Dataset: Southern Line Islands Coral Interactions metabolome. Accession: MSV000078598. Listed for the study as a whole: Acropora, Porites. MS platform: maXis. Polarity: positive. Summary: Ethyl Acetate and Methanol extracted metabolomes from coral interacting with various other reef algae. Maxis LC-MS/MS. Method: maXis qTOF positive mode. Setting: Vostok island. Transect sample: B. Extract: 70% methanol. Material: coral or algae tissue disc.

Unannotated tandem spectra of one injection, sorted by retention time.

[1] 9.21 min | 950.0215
mz: 477.513; 438.681; 478.513; 440.686; 439.684; 483.736; 495.495; 560.608; 474.505; 287.302; 388.302; 493.491; 474.551; 479.525; 482.725; 679.236; 650.689; 682.674
intensity: 100; 45; 36; 14; 10; 10; 10; 9; 8; 8; 8; 8; 8; 8; 8; 7; 7; 7

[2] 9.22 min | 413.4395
mz: 301.265; 189.162; 183.176; 171.075; 289.252; 185.207; 230.942; 169.161; 240.285; 357.287; 123.166; 176.186; 197.212; 195.179; 221.207; 161.165; 122.866; 141.025
intensity: 100; 86; 65; 49; 48; 48; 45; 43; 42; 42; 39; 39; 39; 37; 37; 36; 35; 35

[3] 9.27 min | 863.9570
mz: 495.507; 391.445; 496.511; 474.555; 438.689; 392.451; 497.511; 391.379; 393.453; 439.686; 845.888; 684.202; 482.566; 530.750; 391.389; 497.401; 473.553; 321.828
intensity: 100; 28; 26; 14; 14; 10; 9; 6; 6; 5; 5; 5; 5; 5; 4; 4; 4; 4

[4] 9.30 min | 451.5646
mz: 114.138; 193.174; 449.460; 190.181; 361.378; 391.365; 413.438; 303.350; 358.357; 449.430; 333.007; 142.183; 207.208; 183.068; 195.182; 219.195; 275.245; 293.295
intensity: 100; 77; 61; 43; 43; 42; 41; 40; 40; 39; 37; 36; 36; 35; 35; 34; 34; 33

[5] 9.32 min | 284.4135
mz: 164.844; 184.189; 212.189; 164.030; 269.255; 98.136; 161.149; 185.199; 159.184; 282.337; 265.937; 266.700; 52.975
intensity: 100; 96; 87; 74; 74; 72; 70; 70; 67; 54; 48; 43; 33

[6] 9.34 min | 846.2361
mz: 508.758; 510.774; 509.762; 511.779; 512.789; 508.858
intensity: 100; 57; 35; 18; 5; 4

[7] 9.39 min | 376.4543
mz: 198.239; 333.330; 289.262; 146.145; 359.300; 265.213; 316.356; 301.336; 153.115; 216.250; 374.377; 186.200; 231.236; 237.209; 248.205; 207.245; 263.278; 160.180
intensity: 100; 43; 38; 37; 37; 36; 34; 33; 31; 31; 31; 31; 31; 30; 30; 29; 29; 28

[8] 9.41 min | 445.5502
mz: 276.316; 443.538; 278.263; 342.415; 237.214; 259.199; 159.026; 179.138; 251.202; 261.258; 125.074; 185.193; 206.209; 285.298; 443.395; 137.114; 344.410; 209.164
intensity: 100; 98; 96; 95; 89; 88; 86; 84; 84; 82; 80; 80; 77; 75; 75; 73; 73; 71

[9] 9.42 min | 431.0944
mz: 227.045; 429.475; 159.030; 333.334; 163.179; 252.988; 219.181; 305.337; 429.508; 327.120; 341.303; 336.744; 391.451; 136.139; 167.209; 205.167; 385.363; 201.249
intensity: 100; 37; 31; 30; 21; 21; 20; 18; 18; 17; 16; 16; 16; 16; 16; 16; 16; 15

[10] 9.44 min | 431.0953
mz: 227.046; 429.434; 429.522; 159.030; 429.477; 191.190; 333.339; 185.161; 135.144; 361.438; 425.404; 177.162; 333.312; 125.112; 287.228; 361.421; 144.158; 296.978
intensity: 100; 55; 44; 38; 34; 20; 20; 20; 19; 19; 19; 18; 18; 17; 17; 17; 17; 17

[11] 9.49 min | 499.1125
mz: 227.044; 497.037; 496.540; 497.470; 159.025; 497.206; 109.145; 228.050; 497.515; 251.291; 207.229; 321.011; 303.358; 365.252; 165.131; 195.219; 329.226; 335.151
intensity: 100; 28; 22; 14; 13; 13; 12; 12; 12; 12; 11; 11; 11; 11; 11; 11; 11; 11

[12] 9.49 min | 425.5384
mz: 109.148; 406.708; 147.144; 124.140; 321.314; 193.230; 191.215; 162.137; 96.129; 161.125; 367.370; 269.216; 159.025; 406.407; 359.413; 183.136; 243.238; 189.165
intensity: 100; 65; 56; 55; 54; 53; 52; 50; 49; 48; 48; 47; 46; 46; 45; 44; 44; 43
